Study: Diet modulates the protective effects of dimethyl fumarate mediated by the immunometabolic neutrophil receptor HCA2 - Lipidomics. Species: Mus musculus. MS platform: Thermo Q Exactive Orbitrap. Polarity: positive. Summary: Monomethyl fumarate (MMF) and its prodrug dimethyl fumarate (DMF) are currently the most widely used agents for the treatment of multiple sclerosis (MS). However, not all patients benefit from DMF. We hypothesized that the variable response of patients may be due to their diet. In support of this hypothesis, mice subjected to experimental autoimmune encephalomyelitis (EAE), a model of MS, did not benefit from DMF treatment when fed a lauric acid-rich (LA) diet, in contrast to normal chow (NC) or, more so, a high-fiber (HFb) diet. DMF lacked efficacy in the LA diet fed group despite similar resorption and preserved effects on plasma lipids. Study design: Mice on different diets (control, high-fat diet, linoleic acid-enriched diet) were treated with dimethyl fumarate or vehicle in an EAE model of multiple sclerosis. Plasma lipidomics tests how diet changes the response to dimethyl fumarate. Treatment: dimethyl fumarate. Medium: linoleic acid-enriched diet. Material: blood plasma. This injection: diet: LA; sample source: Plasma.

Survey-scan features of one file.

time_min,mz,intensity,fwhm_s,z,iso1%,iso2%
8.00,911.613,4.2e6,12,1,60,20
8.00,586.437,4.1e6,12,-,-,-
8.00,1667.102,2.6e6,15,1,97,-
8.00,820.522,2.3e6,16,1,57,-
8.00,1638.146,2.2e6,13,1,79,-
8.00,1689.083,1.8e6,18,1,115,79
8.00,929.510,1.7e6,16,1,48,-
8.00,1195.326,1.6e6,18,2,92,-
8.00,1711.067,1.5e6,15,1,96,83
8.00,828.606,8.2e5,19,-,-,-
8.00,805.051,7.4e5,19,-,-,-
8.00,1655.096,6.7e5,22,-,-,-
8.00,841.615,6.6e5,16,-,-,-
8.00,745.479,5.8e5,16,-,-,-
8.00,1649.080,4.4e5,22,-,-,-
8.00,256.299,3.5e5,102,-,-,-
8.00,823.564,3.3e5,25,-,-,-
8.06,872.536,6.0e6,22,1,51,13
8.06,790.534,5.6e6,13,1,49,-
8.06,852.557,5.1e6,16,1,47,-
8.06,835.531,2.0e6,22,-,-,-
8.06,764.522,1.4e6,13,-,-,-
8.06,686.509,1.1e6,16,-,-,-
8.06,771.561,9.7e5,13,-,-,-
8.06,914.640,9.3e5,25,2,112,-
8.06,708.538,9.0e5,14,-,-,-
8.06,1618.092,8.3e5,29,1,43,-
8.06,940.523,7.5e5,20,-,-,-
8.06,997.500,6.5e5,13,-,-,-
8.06,889.525,6.5e5,22,-,-,-
8.06,1525.113,3.5e5,22,-,-,-
8.10,507.401,4.0e6,14,-,-,-
8.10,857.515,2.5e6,22,1,55,-
8.10,879.497,1.3e6,14,-,-,-
8.10,946.554,9.9e5,19,1,65,-
8.10,779.602,5.6e5,22,-,-,-
8.10,1008.510,4.4e5,16,-,-,-
8.10,862.507,4.1e5,16,-,-,-
8.17,816.550,4.2e6,16,1,49,-
8.17,690.540,2.0e6,23,1,39,-
8.17,882.599,1.9e6,16,1,52,-
8.17,922.552,1.7e6,20,1,51,-
8.17,745.585,1.3e6,10,-,-,-
8.17,892.626,7.7e5,19,2,86,-
8.17,1476.855,7.5e5,13,1,90,-
8.17,870.612,4.3e5,16,2,102,-
8.22,623.503,6.7e6,13,1,42,-
8.22,839.554,3.3e6,13,1,56,20
8.22,762.540,3.2e6,13,-,-,-
8.22,822.526,1.2e6,13,-,-,-
8.27,766.534,8.3e6,12,1,45,-
8.27,846.522,7.1e6,16,1,46,14
8.27,1535.080,2.8e6,10,1,57,-
8.27,750.564,2.3e6,16,-,-,-
8.27,800.579,2.2e6,55,1,61,-
8.27,794.510,1.9e6,13,-,-,-
8.27,863.509,1.2e6,10,-,-,-
8.27,816.590,9.3e5,12,-,-,-
8.33,896.535,7.0e6,16,1,56,27
8.33,756.624,2.0e6,16,-,-,-
8.33,1207.324,1.8e6,9,-,-,-
8.33,649.517,1.7e6,16,-,-,-
8.37,1585.105,7.6e6,23,-,-,-
8.37,766.572,6.2e6,17,1,42,-
8.37,1610.106,5.8e6,26,1,91,-
8.37,1987.394,5.2e6,13,1,65,-
8.37,1550.110,5.1e6,13,1,84,-
8.37,1231.831,3.1e6,13,2,99,-
8.37,1600.121,2.8e6,29,-,-,-
8.37,1623.111,2.1e6,17,-,-,-
8.37,1547.113,2.1e6,20,-,-,-
8.37,1481.107,1.8e6,13,1,120,-
8.37,1507.114,1.7e6,20,1,104,-
8.37,845.522,1.6e6,26,-,-,-
8.37,1233.344,1.6e6,26,-,-,-
8.37,1220.836,1.4e6,20,2,94,-
8.37,1598.619,1.4e6,17,1,84,-
8.37,1652.082,1.3e6,23,1,93,78
8.37,741.530,1.2e6,23,-,-,-
8.37,1629.087,9.5e5,33,-,-,-
8.44,685.562,6.7e6,17,1,48,-
8.44,1459.118,6.1e6,17,1,84,44
8.44,1583.118,6.0e6,13,2,125,-
8.44,1531.618,4.8e6,11,-,-,-
8.44,1576.125,4.8e6,13,1,93,-
8.44,2441.675,4.6e6,13,-,-,-
8.44,1521.124,4.3e6,11,1,59,-
8.44,1624.124,4.1e6,13,1,38,-
8.44,704.512,3.9e6,20,-,-,-
8.44,1635.614,3.0e6,13,1,66,-
8.44,1521.625,2.9e6,11,-,-,-
8.44,1624.621,2.8e6,17,-,-,-
8.44,1974.907,2.4e6,17,-,-,-
8.44,2391.670,2.3e6,17,-,-,-
8.44,1573.621,2.3e6,20,-,-,-
8.44,1179.827,2.1e6,17,2,179,-
8.44,2026.403,2.1e6,17,-,-,-
8.44,1962.394,2.0e6,17,1,56,-
8.44,704.524,2.0e6,13,-,-,-
8.44,1925.410,1.7e6,17,-,-,-
